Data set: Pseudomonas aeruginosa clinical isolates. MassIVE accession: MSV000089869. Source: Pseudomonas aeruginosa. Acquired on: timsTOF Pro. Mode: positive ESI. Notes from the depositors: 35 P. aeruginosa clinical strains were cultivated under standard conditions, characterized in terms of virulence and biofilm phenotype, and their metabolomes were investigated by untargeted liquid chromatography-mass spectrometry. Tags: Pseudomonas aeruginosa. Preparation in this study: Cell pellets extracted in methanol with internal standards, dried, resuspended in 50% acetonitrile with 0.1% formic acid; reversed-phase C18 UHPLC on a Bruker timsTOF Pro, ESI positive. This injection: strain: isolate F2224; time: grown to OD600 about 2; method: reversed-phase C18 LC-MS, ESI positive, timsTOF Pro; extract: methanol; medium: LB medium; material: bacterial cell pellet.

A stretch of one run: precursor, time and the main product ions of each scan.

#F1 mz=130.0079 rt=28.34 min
<mz>88.981 116.987 78.996 88.992 60.985 86.017 55.935 67.973 86.098 86.975 77.999 84.082 88.950 71.046 84.042 96.976 97.008 127.100 69.068 88.111 90.011 78.984</mz>
<int>100 63 45 28 25 17 14 14 13 12 12 10 10 10 9 9 9 9 9 9 8 7</int>

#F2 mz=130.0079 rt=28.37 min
<mz>60.985 88.992 90.988 55.935 80.992 62.981 88.980 59.935 71.928 78.995 56.963 67.935 69.990 56.048 85.083 55.053 60.957 82.940 45.977 98.000</mz>
<int>100 79 47 15 14 12 11 10 9 9 8 8 8 8 7 7 6 6 4 4</int>

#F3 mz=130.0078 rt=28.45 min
<mz>88.992 60.986 90.988 62.983 118.996 52.940 118.054 79.000 68.951 84.079 80.991 55.931 56.964 50.015 88.952 69.069 86.095 104.907 106.068 62.928 72.937 100.945</mz>
<int>100 56 36 23 15 11 9 9 8 7 7 6 6 6 6 5 5 5 5 4 4 4</int>

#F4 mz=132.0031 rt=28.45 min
<mz>60.986 88.993 80.991 90.988 116.931 72.936 72.972 55.955 78.047 69.067 106.063 62.981 70.063 118.995</mz>
<int>100 86 59 49 23 20 16 15 13 13 9 8 7 5</int>

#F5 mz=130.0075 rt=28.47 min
<mz>60.985 62.981 88.992 90.988 45.979 68.951 72.935 84.079 78.994 90.904 80.991 59.928 114.941 123.949 97.007</mz>
<int>100 50 32 21 12 11 11 11 11 11 10 8 8 7 5</int>

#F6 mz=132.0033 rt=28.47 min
<mz>60.986 88.992 116.989 89.991 67.933 80.991 116.932 57.055 72.937 78.046 100.948 55.934 61.929 90.989 103.981 106.048 62.982 55.053 79.053 68.942</mz>
<int>100 66 16 13 12 11 11 10 10 10 9 8 8 8 7 7 6 6 6 5</int>

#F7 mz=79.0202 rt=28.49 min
<mz>63.997 79.020 61.009 62.018 62.989</mz>
<int>100 55 17 7 3</int>

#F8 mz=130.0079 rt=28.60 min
<mz>88.980 116.987 78.996 60.987 88.992 86.017 106.992 56.965 89.005 112.077 70.956 70.980 88.952 117.985 77.037 69.934 68.015 74.022 90.033 103.061</mz>
<int>100 34 19 19 18 12 9 5 4 4 4 4 3 3 3 3 3 3 2 2</int>

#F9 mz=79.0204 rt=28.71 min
<mz>63.997 79.020 61.010 62.017 62.989</mz>
<int>100 63 11 4 4</int>

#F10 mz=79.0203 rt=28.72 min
<mz>63.997 79.020 61.010 62.017 46.994 62.990</mz>
<int>100 60 13 8 6 3</int>

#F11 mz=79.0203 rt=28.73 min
<mz>63.997 79.020 61.010 46.994 62.018 62.989</mz>
<int>100 53 14 5 4 4</int>

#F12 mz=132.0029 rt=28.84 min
<mz>60.986 88.993 78.996 90.989 56.964 62.981 82.991 118.997 67.974 116.933 105.050 45.978 91.984 56.048 55.933 77.038 78.034 88.982 86.094 84.079 62.926 51.030</mz>
<int>100 95 48 37 29 27 25 24 19 19 18 17 16 15 14 14 13 13 10 9 8 5</int>

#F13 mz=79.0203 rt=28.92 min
<mz>63.997 79.020 61.010 62.018 46.993 62.989 48.974</mz>
<int>100 53 20 11 8 4 2</int>

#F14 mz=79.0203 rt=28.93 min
<mz>63.997 79.020 61.010 62.018 46.994 62.989</mz>
<int>100 55 13 7 6 5</int>

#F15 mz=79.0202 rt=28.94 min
<mz>63.997 79.020 61.010 62.018 46.994 62.990</mz>
<int>100 70 10 10 4 4</int>

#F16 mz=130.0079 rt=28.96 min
<mz>60.985 88.992 90.988 118.995 62.982 56.964 70.064 80.995 55.934 46.987 67.041 62.990 78.987 45.979 58.969 57.057 60.957 86.974 102.987 118.919 117.001 77.037</mz>
<int>100 64 15 15 15 13 9 8 7 6 6 5 5 5 5 5 5 5 4 4 4 3</int>

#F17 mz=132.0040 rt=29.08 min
<mz>60.986 56.965 88.993 78.996 90.988 62.981 86.977 116.932 94.990 53.003 74.993 72.936 82.941</mz>
<int>100 47 41 33 25 17 15 11 10 10 7 7 5</int>

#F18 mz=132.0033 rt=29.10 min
<mz>60.986 88.992 118.993 78.996 90.987 46.986 56.963 71.933 62.928 97.013 105.050 77.968 116.933 62.982 80.990 71.969 88.954 119.980 45.979</mz>
<int>100 46 19 17 15 14 12 12 11 10 10 10 10 9 8 6 6 6 4</int>

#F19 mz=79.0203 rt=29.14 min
<mz>63.997 79.020 61.010 62.018 46.994 62.989 48.973</mz>
<int>100 56 11 6 6 5 3</int>

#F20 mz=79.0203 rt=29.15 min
<mz>63.997 79.020 61.010 62.018 46.994 62.989</mz>
<int>100 57 11 8 6 4</int>

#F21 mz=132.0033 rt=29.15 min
<mz>60.985 88.993 56.048 90.987 78.999 128.904 118.998 109.004 84.079 72.972 86.906 116.930 117.934 56.964 62.980 88.979</mz>
<int>100 36 24 21 17 17 15 14 13 12 11 10 10 9 9 5</int>

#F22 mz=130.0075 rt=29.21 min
<mz>60.986 88.993 90.989 84.080 62.981 55.934 78.996 74.992 116.931 68.952 103.053 72.971 58.968 67.974 78.985 86.915 72.935 80.991 77.004 116.984 117.933 57.934</mz>
<int>100 76 25 20 17 16 13 12 12 11 11 11 11 10 10 10 10 10 9 9 8 7</int>

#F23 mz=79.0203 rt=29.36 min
<mz>63.997 79.021 61.010 46.994 62.018 48.973 62.989</mz>
<int>100 53 11 8 8 5 4</int>

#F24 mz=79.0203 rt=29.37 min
<mz>63.997 79.020 61.010 62.018 62.989 48.973 46.993</mz>
<int>100 45 13 6 6 3 2</int>

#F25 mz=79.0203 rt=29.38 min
<mz>63.997 79.020 61.010 62.018 62.989 46.994 48.973</mz>
<int>100 57 11 7 5 5 2</int>

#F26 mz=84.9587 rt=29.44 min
<mz>84.959 54.033 65.000 55.956 56.965 54.066 50.012 59.927</mz>
<int>100 14 13 11 8 5 5 5</int>

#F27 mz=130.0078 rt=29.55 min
<mz>60.985 88.980 86.973 116.988 88.992 88.954 78.996 81.977 110.970 82.065 83.929 86.022 117.930 97.007</mz>
<int>100 67 30 27 24 23 19 13 12 12 11 8 7 4</int>

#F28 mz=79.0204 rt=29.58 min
<mz>63.997 79.020 61.010 62.017 46.993 62.990 48.973</mz>
<int>100 63 13 8 7 5 2</int>

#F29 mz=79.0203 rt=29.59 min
<mz>63.997 79.020 61.010 46.994 62.018 48.973 62.989</mz>
<int>100 57 10 5 4 3 3</int>

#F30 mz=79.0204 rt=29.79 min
<mz>63.997 79.020 61.010 62.018 46.994 62.990 48.973</mz>
<int>100 55 13 7 7 3 2</int>

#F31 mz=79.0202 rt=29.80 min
<mz>63.997 79.020 61.010 62.018 46.994 62.989 48.974</mz>
<int>100 67 12 9 4 3 3</int>

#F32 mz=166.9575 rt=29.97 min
<mz>84.958 60.986 120.081 132.869 125.988 63.941 67.933 88.992 78.998 84.978</mz>
<int>100 31 24 13 11 10 10 9 7 5</int>

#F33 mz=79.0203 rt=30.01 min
<mz>63.997 79.020 61.010 62.018 46.994 48.973 62.989</mz>
<int>100 56 13 8 7 5 4</int>

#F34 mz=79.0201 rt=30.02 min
<mz>63.997 79.020 61.010 62.017 62.989 46.994 65.001</mz>
<int>100 74 10 10 7 6 2</int>
